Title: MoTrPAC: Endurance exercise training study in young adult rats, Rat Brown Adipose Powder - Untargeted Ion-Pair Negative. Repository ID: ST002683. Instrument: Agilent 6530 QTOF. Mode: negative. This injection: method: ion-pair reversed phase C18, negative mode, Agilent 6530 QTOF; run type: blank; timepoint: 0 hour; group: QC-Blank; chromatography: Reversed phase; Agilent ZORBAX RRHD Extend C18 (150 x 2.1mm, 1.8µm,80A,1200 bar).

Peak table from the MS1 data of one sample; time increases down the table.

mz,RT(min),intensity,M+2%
630.872,4.56,1.7e3,-
685.908,4.56,1.5e3,-
668.935,4.57,2.3e3,-
610.910,4.57,2.2e3,-
605.803,4.57,1.9e3,-
547.922,4.57,1.8e3,-
626.868,4.57,1.7e3,-
231.978,4.57,1.7e3,-
685.813,4.57,1.6e3,-
237.973,4.57,1.5e3,-
749.931,4.57,1.5e3,-
669.937,4.59,2.7e3,-
621.001,4.59,2.0e3,-
633.949,4.59,1.9e3,-
751.933,4.59,1.7e3,-
305.936,4.59,1.6e3,-
710.891,4.59,1.5e3,-
431.943,4.61,3.1e3,-
603.811,4.61,2.2e3,-
527.909,4.61,2.1e3,-
392.855,4.61,2.0e3,-
445.915,4.61,2.0e3,-
512.948,4.61,2.0e3,-
571.906,4.61,1.9e3,-
578.928,4.61,1.9e3,-
646.838,4.61,1.7e3,-
709.875,4.61,1.7e3,-
662.982,4.61,1.5e3,-
366.923,4.62,2.6e3,-
616.934,4.62,1.8e3,-
711.928,4.62,1.7e3,-
420.826,4.62,1.6e3,-
612.918,4.62,1.6e3,-
521.803,4.62,1.5e3,-
410.828,4.62,1.5e3,-
734.926,4.64,2.0e3,-
627.875,4.64,2.0e3,-
443.893,4.64,2.0e3,-
631.876,4.64,1.6e3,-
681.896,4.64,1.5e3,-
603.917,4.64,1.5e3,-
662.922,4.66,2.2e3,-
227.920,4.66,1.7e3,-
811.901,4.66,1.6e3,-
258.864,4.66,1.6e3,-
405.862,4.67,3.1e3,-
495.097,4.67,2.3e3,-
560.892,4.67,2.1e3,-
688.912,4.67,2.0e3,-
660.855,4.67,1.9e3,-
270.942,4.67,1.6e3,-
255.105,4.69,3.7e3,-
173.102,4.69,3.0e3,-
413.094,4.69,2.7e3,-
431.068,4.69,2.4e3,-
507.052,4.69,2.1e3,-
616.928,4.69,2.0e3,-
589.059,4.69,1.9e3,-
717.883,4.69,1.6e3,-
348.950,4.69,1.6e3,-
513.069,4.69,1.6e3,-
331.091,4.71,4.2e3,-
346.057,4.71,3.0e3,-
349.064,4.71,2.0e3,-
428.060,4.71,1.7e3,-
680.897,4.71,1.6e3,-
387.026,4.71,1.6e3,-
510.062,4.71,1.5e3,-
599.826,4.71,1.5e3,-
605.910,4.72,4.6e3,-
720.879,4.72,1.8e3,-
636.877,4.72,1.7e3,-
589.930,4.72,1.6e3,-
402.902,4.72,1.5e3,-
536.923,4.74,1.8e3,-
764.898,4.74,1.7e3,-
478.885,4.74,1.6e3,-
678.826,4.76,1.8e3,-
574.950,4.77,3.5e3,-
523.907,4.77,3.1e3,-
225.925,4.77,3.0e3,-
530.919,4.77,2.1e3,-
675.953,4.77,1.9e3,-
483.833,4.77,1.6e3,-
537.997,4.79,2.3e3,-
707.877,4.79,2.2e3,-
423.830,4.79,2.0e3,-
647.891,4.79,1.8e3,-
762.898,4.79,1.7e3,-
683.818,4.79,1.7e3,-
587.852,4.79,1.5e3,-
623.882,4.81,3.1e3,-
423.867,4.81,2.5e3,-
143.991,4.81,2.0e3,-
665.866,4.81,1.9e3,-
585.846,4.81,1.8e3,-
714.959,4.81,1.8e3,-
806.894,4.81,1.7e3,-
680.816,4.81,1.6e3,-
470.881,4.81,1.6e3,-
